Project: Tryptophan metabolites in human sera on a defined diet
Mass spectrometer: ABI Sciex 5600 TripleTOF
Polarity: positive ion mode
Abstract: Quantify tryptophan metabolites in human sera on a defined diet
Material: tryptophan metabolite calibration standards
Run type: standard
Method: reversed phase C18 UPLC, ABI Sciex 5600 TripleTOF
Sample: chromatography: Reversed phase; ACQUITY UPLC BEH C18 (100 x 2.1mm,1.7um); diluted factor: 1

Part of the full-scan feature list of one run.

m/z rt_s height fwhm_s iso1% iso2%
113.070 731 1.5e2 14 - -
87.944 731 1.3e2 9 - -
109.077 731 6.0e1 14 - -
313.075 731 5.0e1 21 - -
143.004 731 3.8e1 18 - -
336.171 734 2.2e2 9 - -
223.123 734 2.0e2 23 - -
185.008 734 1.8e2 16 - -
111.090 734 1.7e2 25 - -
185.114 734 1.5e2 37 - -
83.057 734 1.4e2 18 - -
144.998 734 1.3e2 18 - -
107.095 734 1.2e2 12 - -
95.093 734 1.1e2 14 - -
111.055 734 9.5e1 41 - -
109.093 734 7.3e1 46 - -
175.135 734 6.6e1 11 - -
205.181 734 6.5e1 18 - -
100.942 734 6.0e1 14 - -
212.906 734 5.8e1 16 - -
227.192 736 2.3e2 9 - -
267.190 736 1.7e2 23 - -
163.128 736 1.2e2 60 - -
197.107 736 1.1e2 28 - -
181.106 736 1.1e2 34 - -
125.105 736 1.0e2 67 - -
127.052 736 8.3e1 14 - -
186.006 736 4.9e1 23 - -
151.127 738 1.6e2 23 - -
249.141 738 1.5e2 25 - -
352.298 738 8.3e1 18 - -
126.067 738 6.3e1 9 - -
154.106 738 6.2e1 32 - -
86.104 738 5.8e1 78 - -
105.043 738 5.1e1 14 - -
141.006 741 2.0e2 34 - -
293.208 741 1.1e2 21 - -
207.161 741 1.1e2 48 - -
351.227 741 1.0e2 21 - -
240.224 741 7.5e1 23 - -
239.190 741 7.3e1 25 - -
211.119 741 7.3e1 21 - -
149.148 741 6.4e1 21 - -
59.934 741 5.2e1 28 - -
241.099 741 5.0e1 18 - -
309.244 743 1.6e2 34 - -
351.298 745 1.4e2 25 - -
197.176 745 7.0e1 37 - -
261.165 750 2.4e2 37 - -
179.127 750 1.9e2 28 - -
242.314 750 1.4e2 23 - -
219.164 750 1.2e2 23 - -
135.093 750 6.8e1 55 - -
182.106 750 5.9e1 18 - -
86.948 750 5.8e1 32 - -
80.948 750 5.7e1 85 - -
133.043 750 5.5e1 21 - -
91.062 754 1.6e2 28 - -
79.005 754 1.2e2 30 - -
74.065 754 8.8e1 83 - -
56.015 754 7.7e1 37 - -
237.210 754 7.3e1 21 - -
52.009 754 6.4e1 25 - -
100.121 754 6.2e1 16 - -
121.978 754 6.2e1 18 - -
96.054 754 5.5e1 39 - -
266.181 757 2.3e2 11 - -
139.091 757 2.3e2 11 - -
155.124 757 2.2e2 11 - -
271.152 757 2.0e2 18 - -
223.157 757 1.9e2 34 - -
91.513 757 1.8e2 39 - -
121.113 757 1.8e2 28 - -
129.065 757 1.7e2 28 - -
275.199 757 1.6e2 18 - -
113.046 757 1.6e2 18 - -
193.106 757 1.6e2 28 - -
127.975 757 1.5e2 14 - -
167.125 757 1.5e2 34 - -
97.975 757 1.5e2 32 - -
172.188 757 1.5e2 18 - -
351.225 757 1.4e2 23 - -
203.076 757 1.3e2 21 - -
153.143 757 1.3e2 18 - -
94.073 757 1.3e2 44 - -
165.108 757 1.2e2 74 - -
233.108 757 1.1e2 23 - -
99.053 757 9.9e1 30 - -
353.238 757 9.3e1 21 - -
207.124 757 8.9e1 14 - -
88.082 757 8.2e1 21 - -
266.205 757 8.1e1 18 - -
235.232 757 7.8e1 34 - -
209.105 759 1.4e2 23 - -
125.109 759 1.3e2 51 - -
371.366 759 1.1e2 14 - -
126.068 759 7.6e1 25 - -
102.136 759 7.6e1 60 - -
144.080 759 6.9e1 34 - -
144.011 759 5.9e1 32 - -
134.083 759 5.7e1 21 - -
68.500 759 4.3e1 21 - -
163.092 761 1.6e2 30 - -
221.140 761 1.4e2 23 - -
267.192 761 1.3e2 37 - -
139.054 761 1.1e2 30 - -
178.142 761 1.0e2 51 - -
115.086 761 9.8e1 18 - -
140.107 761 9.6e1 57 - -
225.143 761 9.2e1 25 - -
87.944 761 8.6e1 32 - -
175.997 761 6.3e1 34 - -
137.978 761 6.0e1 25 - -
181.179 761 5.5e1 14 - -
253.173 764 1.7e2 21 - -
197.102 764 1.3e2 18 - -
237.180 764 1.1e2 16 - -
245.909 764 7.0e1 23 - -
158.134 764 5.9e1 34 - -
119.098 764 5.8e1 21 - -
313.184 768 2.2e2 48 - -
181.142 768 1.8e2 21 - -
325.202 768 1.2e2 16 - -
240.228 768 8.3e1 14 - -
321.208 768 7.4e1 16 - -
195.159 771 1.7e2 16 - -
263.196 773 1.8e2 30 - -
213.137 773 1.5e2 46 - -
249.141 773 1.5e2 25 - -
355.157 773 1.2e2 32 - -
367.346 773 1.1e2 32 - -
235.127 773 9.5e1 23 - -
283.148 773 9.5e1 14 - -
229.134 773 7.1e1 32 - -
319.230 775 8.3e1 37 - -
151.145 775 7.2e1 14 - -
301.180 777 1.4e2 30 - -
352.356 777 1.3e2 16 - -
235.161 777 1.3e2 32 - -
296.258 777 9.4e1 16 - -
135.058 777 8.9e1 34 - -
93.078 777 6.5e1 23 - -
133.113 777 5.7e1 25 - -
268.136 780 1.3e2 76 - -
277.175 780 1.0e2 14 - -
109.094 780 6.7e1 14 - -
284.366 782 2.0e2 9 - -
205.111 782 1.6e2 18 - -
205.183 782 6.3e1 23 - -
251.157 784 2.3e2 28 - -
183.122 784 2.1e2 25 - -
237.214 784 1.8e2 11 - -
273.143 784 1.6e2 11 - -
255.263 784 1.4e2 9 - -
153.143 784 1.4e2 23 - -
177.129 784 1.4e2 18 - -
191.202 784 1.2e2 25 - -
224.096 784 1.2e2 41 - -
209.140 784 1.1e2 25 - -
171.099 784 1.1e2 28 - -
135.130 784 1.0e2 11 - -
109.076 784 8.9e1 55 - -
101.069 784 8.7e1 7 - -
217.186 784 8.3e1 16 - -
247.199 784 8.0e1 18 - -
178.144 784 6.3e1 14 - -
185.175 784 5.4e1 44 - -
148.106 784 5.2e1 14 - -
95.057 787 2.4e2 23 - -
335.263 787 2.0e2 32 - -
123.093 787 1.9e2 21 - -
151.127 787 1.2e2 41 - -
292.196 787 8.6e1 14 - -
281.246 791 8.8e1 23 - -
183.195 791 7.2e1 21 - -
144.083 791 4.5e1 21 - -
253.171 796 1.5e2 14 - -
309.244 796 1.3e2 32 - -
179.163 796 1.1e2 21 - -
204.163 796 1.1e2 16 - -
266.207 796 9.9e1 18 - -
356.341 796 8.4e1 30 - -
317.215 796 8.1e1 25 - -
356.402 796 8.1e1 21 - -
121.977 796 5.4e1 21 - -
243.915 798 1.8e2 41 - -
199.192 798 1.8e2 18 - -
436.402 798 1.7e2 32 - -
218.134 798 1.6e2 25 - -
113.143 798 1.6e2 12 - -
94.073 798 1.5e2 9 - -
209.176 798 1.3e2 28 - -
182.982 798 1.3e2 14 - -
191.126 798 1.2e2 69 - -
219.126 798 1.2e2 21 - -
267.156 798 1.2e2 37 - -
293.246 798 1.2e2 16 - -
321.280 798 1.1e2 14 - -
138.142 798 1.1e2 18 - -
301.114 798 1.1e2 39 - -
166.008 798 1.1e2 16 - -
197.176 798 1.0e2 34 - -
325.202 798 1.0e2 14 - -
189.149 798 1.0e2 23 - -
361.288 798 8.9e1 25 - -
155.123 798 8.9e1 30 - -
353.240 798 8.8e1 28 - -
153.145 798 7.9e1 28 - -
219.164 798 7.6e1 14 - -
141.106 798 7.3e1 9 - -
93.077 798 6.4e1 16 - -
337.277 800 2.1e2 16 - -
311.186 800 1.9e2 34 - -
293.172 800 1.9e2 9 - -
291.192 800 1.6e2 60 - -
371.150 800 1.6e2 69 - -
179.125 800 1.6e2 51 - -
365.242 800 1.5e2 25 - -
242.313 800 1.5e2 28 - -
185.136 800 1.5e2 39 - -
336.171 800 1.4e2 28 - -
157.102 800 1.2e2 23 - -
297.280 800 1.1e2 11 - -
267.190 800 1.1e2 25 - -
395.220 800 1.1e2 14 - -
338.383 800 1.0e2 23 - -
291.231 800 1.0e2 18 - -
137.075 800 1.0e2 18 - -
221.211 800 9.9e1 21 - -
229.170 800 8.8e1 9 - -
102.137 800 8.7e1 32 - -
171.168 800 8.6e1 25 - -
327.183 800 8.5e1 32 - -
105.079 800 8.2e1 23 - -
295.225 800 7.9e1 18 - -
87.943 800 7.7e1 41 - -
90.985 800 7.2e1 37 - -
214.115 800 6.6e1 25 - -
239.269 800 6.4e1 21 - -
209.103 805 9.5e1 14 - -
311.263 805 9.5e1 23 - -
163.130 814 1.4e2 16 - -
227.228 814 1.3e2 34 - -
341.202 814 7.4e1 14 - -
116.154 814 7.3e1 64 - -
219.161 814 5.9e1 18 - -
120.093 814 4.8e1 16 - -
419.370 819 2.0e2 34 - -
234.119 819 1.9e2 108 - -
91.062 819 1.8e2 16 - -
215.152 819 1.4e2 23 - -
225.138 819 1.2e2 23 - -
85.001 819 1.2e2 21 - -
279.226 819 1.0e2 55 - -
281.284 819 1.0e2 30 - -
306.198 819 1.0e2 23 - -
79.005 819 9.9e1 23 - -
181.178 819 9.7e1 16 - -
193.106 819 9.4e1 16 - -
151.128 819 8.9e1 11 - -
235.122 819 8.4e1 16 - -
140.989 819 7.8e1 18 - -
109.094 819 7.7e1 25 - -
175.166 819 6.8e1 16 - -
281.207 821 1.8e2 9 - -
271.150 833 2.0e2 23 - -
265.247 833 1.8e2 23 - -
179.126 833 1.6e2 14 - -
237.175 833 1.2e2 23 - -
283.297 833 1.1e2 48 - -
137.073 833 1.1e2 30 - -
325.202 833 1.0e2 21 - -
349.274 833 1.0e2 12 - -
170.111 833 7.7e1 18 - -
420.374 833 7.5e1 23 - -
69.016 833 6.9e1 14 - -
61.053 833 5.4e1 25 - -
371.211 837 2.4e2 32 - -
70.997 837 2.2e2 37 - -
92.044 837 1.9e2 11 - -
341.136 837 1.6e2 21 - -
187.081 837 1.5e2 53 - -
343.176 837 1.4e2 41 - -
280.197 837 1.4e2 30 - -
309.245 837 1.4e2 16 - -
209.177 837 1.3e2 18 - -
461.392 837 1.3e2 23 - -
237.249 837 1.2e2 18 - -
54.036 837 1.1e2 37 - -
239.266 837 1.0e2 32 - -
185.111 837 9.8e1 28 - -
167.123 837 9.4e1 18 - -
111.091 837 9.3e1 32 - -
137.110 837 8.8e1 34 - -
241.244 837 5.8e1 30 - -
91.021 837 4.9e1 16 - -
285.169 842 1.1e2 23 - -
110.070 842 7.4e1 25 - -
347.301 842 6.3e1 18 - -
367.345 844 2.3e2 16 - -
213.135 844 2.2e2 99 - -
295.188 844 2.1e2 53 - -
181.177 844 2.1e2 14 - -
273.200 844 2.1e2 23 - -
164.161 844 2.0e2 28 - -
255.155 844 1.9e2 18 - -
338.386 844 1.9e2 32 - -
149.110 844 1.8e2 21 - -
242.313 844 1.7e2 21 - -
194.141 844 1.7e2 25 - -
185.005 844 1.7e2 11 - -
158.171 844 1.7e2 34 - -
283.209 844 1.7e2 41 - -
213.171 844 1.5e2 23 - -
237.139 844 1.5e2 30 - -
169.104 844 1.4e2 37 - -
235.234 844 1.4e2 37 - -
326.419 844 1.4e2 18 - -
271.185 844 1.3e2 18 - -
332.156 844 1.2e2 18 - -
102.100 844 1.2e2 44 - -
116.154 844 1.1e2 25 - -
191.128 844 1.1e2 34 - -
165.109 844 1.1e2 11 - -
90.984 844 1.0e2 25 - -
258.131 844 1.0e2 11 - -
138.141 844 1.0e2 41 - -
195.197 844 9.2e1 30 - -
139.090 844 9.0e1 25 - -
153.071 844 8.7e1 34 - -
147.058 844 6.8e1 21 - -
145.137 844 6.8e1 23 - -
105.080 844 6.7e1 25 - -
361.281 844 6.4e1 18 - -
312.366 846 2.2e2 11 - -
96.969 846 2.2e2 32 - -
377.316 846 2.1e2 23 - -
119.097 846 2.0e2 14 - -
103.965 846 1.9e2 11 - -
371.150 846 1.8e2 60 - -
138.992 846 1.7e2 39 - -
145.969 846 1.7e2 32 - -
91.513 846 1.6e2 30 - -
341.347 846 1.4e2 30 - -
218.137 846 1.3e2 14 - -
102.963 846 1.3e2 23 - -
141.998 846 1.2e2 41 - -
84.052 846 1.1e2 23 - -
84.952 846 1.1e2 23 - -
178.142 846 9.4e1 14 - -
97.072 846 8.9e1 28 - -
129.080 846 8.6e1 28 - -
159.131 846 8.5e1 14 - -
215.115 846 7.9e1 21 - -
203.076 846 7.6e1 18 - -
56.015 846 7.5e1 16 - -
158.099 846 7.0e1 18 - -
99.053 846 6.7e1 25 - -
83.945 846 6.6e1 28 - -
113.071 846 6.4e1 21 - -
144.080 846 6.3e1 23 - -
130.172 846 5.6e1 14 - -
123.127 849 9.2e1 16 - -
115.105 851 1.6e2 46 - -
51.013 851 1.4e2 34 - -
371.365 851 1.1e2 21 - -
79.005 851 1.0e2 55 - -
61.012 851 9.2e1 16 - -
81.076 851 8.3e1 55 - -
139.053 851 6.2e1 23 - -
300.183 858 2.3e2 53 - -
261.178 858 2.3e2 32 - -
225.212 858 1.6e2 25 - -
319.266 858 1.4e2 18 - -
213.173 858 1.2e2 25 - -
229.168 858 1.2e2 18 - -
102.137 858 1.2e2 53 - -
80.948 858 6.9e1 16 - -
317.251 860 2.3e2 21 - -
164.161 860 2.0e2 28 - -
193.144 860 1.7e2 51 - -
123.067 860 1.5e2 25 - -
281.208 860 1.3e2 14 - -
177.183 860 1.1e2 12 - -
56.968 860 6.5e1 18 - -
384.375 865 2.1e2 16 - -
393.260 865 2.1e2 11 - -
113.143 865 1.9e2 51 - -
395.292 865 1.9e2 16 - -
437.399 865 1.7e2 14 - -
307.262 865 1.7e2 25 - -
267.153 865 1.7e2 34 - -
226.980 865 1.6e2 28 - -
220.138 865 1.6e2 18 - -
255.263 865 1.3e2 44 - -
307.190 865 1.2e2 28 - -
487.426 865 1.1e2 37 - -
329.197 865 1.0e2 18 - -
283.148 865 1.0e2 23 - -
199.191 865 8.7e1 23 - -
